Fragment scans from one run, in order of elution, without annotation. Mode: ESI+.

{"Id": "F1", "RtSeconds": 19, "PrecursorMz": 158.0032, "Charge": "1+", "MZ": [78.9973,97.0077,106.9921,125.0027,158.0029], "rel": [22,47,100,99,4]}

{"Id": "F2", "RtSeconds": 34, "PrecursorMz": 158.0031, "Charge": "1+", "MZ": [78.9973,97.0077,106.9921,125.0027,130.0081], "rel": [21,42,100,94,4]}

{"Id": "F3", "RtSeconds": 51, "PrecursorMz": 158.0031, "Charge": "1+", "MZ": [78.9973,97.0078,106.9921,125.0027,130.0082], "rel": [20,41,100,98,3]}

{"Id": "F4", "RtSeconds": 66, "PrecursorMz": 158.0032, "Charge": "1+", "MZ": [78.9973,97.0077,106.9921,125.0026,130.0080], "rel": [22,42,100,91,4]}

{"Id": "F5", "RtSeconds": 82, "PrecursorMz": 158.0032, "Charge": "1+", "MZ": [78.9973,97.0077,106.9921,125.0027,130.0079], "rel": [19,39,100,92,4]}

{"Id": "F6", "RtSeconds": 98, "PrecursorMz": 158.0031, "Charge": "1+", "MZ": [78.9973,97.0078,106.9920,125.0026,130.0079,158.0033], "rel": [22,51,100,99,5,3]}

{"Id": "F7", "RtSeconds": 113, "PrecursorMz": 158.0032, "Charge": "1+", "MZ": [78.9974,97.0078,106.9921,125.0027], "rel": [23,44,93,100]}

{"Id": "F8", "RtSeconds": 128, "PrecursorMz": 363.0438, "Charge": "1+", "MZ": [84.9115,127.0436,166.9500,208.0395,226.0509,317.0404,335.0492,339.2291,353.0600,363.0450], "rel": [10,8,7,27,10,9,66,8,100,49]}

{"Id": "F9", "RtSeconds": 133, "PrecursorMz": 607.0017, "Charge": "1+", "MZ": [57.9327,142.0627,313.1733,313.2049,314.9962,404.4004], "rel": [7,7,9,22,100,7]}

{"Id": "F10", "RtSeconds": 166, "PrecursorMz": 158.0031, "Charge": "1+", "MZ": [78.9973,97.0077,106.9921,125.0026,130.0081], "rel": [22,44,100,91,4]}

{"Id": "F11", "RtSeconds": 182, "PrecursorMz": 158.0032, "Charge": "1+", "MZ": [78.9974,97.0078,106.9921,125.0027,130.0080,148.0175,158.0034], "rel": [26,47,100,98,4,3,4]}

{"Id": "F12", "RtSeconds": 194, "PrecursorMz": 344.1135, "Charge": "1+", "MZ": [135.1194,200.9751,304.8064,313.0921,316.0819], "rel": [7,6,6,18,100]}

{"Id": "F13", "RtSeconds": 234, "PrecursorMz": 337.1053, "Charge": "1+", "MZ": [54.9826,59.0505,66.9034,99.0111,246.1406,313.1889,337.1042], "rel": [5,5,6,6,6,26,100]}

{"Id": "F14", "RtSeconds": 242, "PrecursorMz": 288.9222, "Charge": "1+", "MZ": [66.3158,78.2909,78.2946,79.1907,90.9767,107.2126,124.2429,135.2439,220.9346], "rel": [3,5,6,3,100,3,3,3,27]}

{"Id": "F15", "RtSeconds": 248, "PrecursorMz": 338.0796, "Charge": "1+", "MZ": [53.0603,201.0702,320.0898,338.0781], "rel": [4,8,15,100]}

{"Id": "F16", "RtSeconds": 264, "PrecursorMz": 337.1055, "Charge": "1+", "MZ": [55.0093,123.0421,167.9052,313.1988,313.2376,319.2983,337.1045], "rel": [5,7,7,5,20,6,100]}

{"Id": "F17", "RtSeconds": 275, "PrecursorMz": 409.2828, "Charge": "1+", "MZ": [56.0810,80.9479,90.9770,115.9045,142.0268,268.2642,351.2776,364.2423,409.2832], "rel": [5,5,11,5,17,18,23,8,100]}

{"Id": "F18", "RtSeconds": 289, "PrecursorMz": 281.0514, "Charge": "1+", "MZ": [57.0703,69.0702,73.0472,82.9449,266.9984,281.0521], "rel": [16,19,21,36,52,100]}

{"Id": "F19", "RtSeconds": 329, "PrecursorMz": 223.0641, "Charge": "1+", "MZ": [91.0577,95.0856,123.0803,149.0239,207.0324,209.0121,210.9901,223.0638], "rel": [10,9,8,35,13,34,8,100]}

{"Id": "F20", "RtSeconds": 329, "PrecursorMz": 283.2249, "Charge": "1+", "MZ": [69.0701,74.0675,81.0700,88.0884,140.9772,283.2246], "rel": [6,5,9,6,7,100]}

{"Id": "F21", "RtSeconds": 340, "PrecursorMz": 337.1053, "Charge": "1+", "MZ": [67.0217,90.0610,155.9319,230.2494,243.1832,259.9798,301.9204,312.3282,313.3893,337.1040], "rel": [5,5,5,5,5,5,5,5,10,100]}

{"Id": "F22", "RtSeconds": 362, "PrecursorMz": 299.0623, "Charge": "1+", "MZ": [72.0628,80.9480,82.9450,91.0578,100.8640,162.9975,283.0494,285.0284,299.0614], "rel": [18,26,21,24,22,32,63,100,72]}

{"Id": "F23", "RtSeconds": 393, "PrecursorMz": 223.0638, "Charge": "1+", "MZ": [95.9513,119.1399,123.0809,209.0117,223.0640], "rel": [13,14,20,23,100]}

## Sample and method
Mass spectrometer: Q Exactive
Study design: Untargeted LC-MS/MS profiling of plasma from patients with osteoarthritis. The runs are individual patient samples together with pooled QC and blanks, with no comparison groups.
This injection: run type: pooled QC
Project: 05122022 Osteoarthritis plasma
Repository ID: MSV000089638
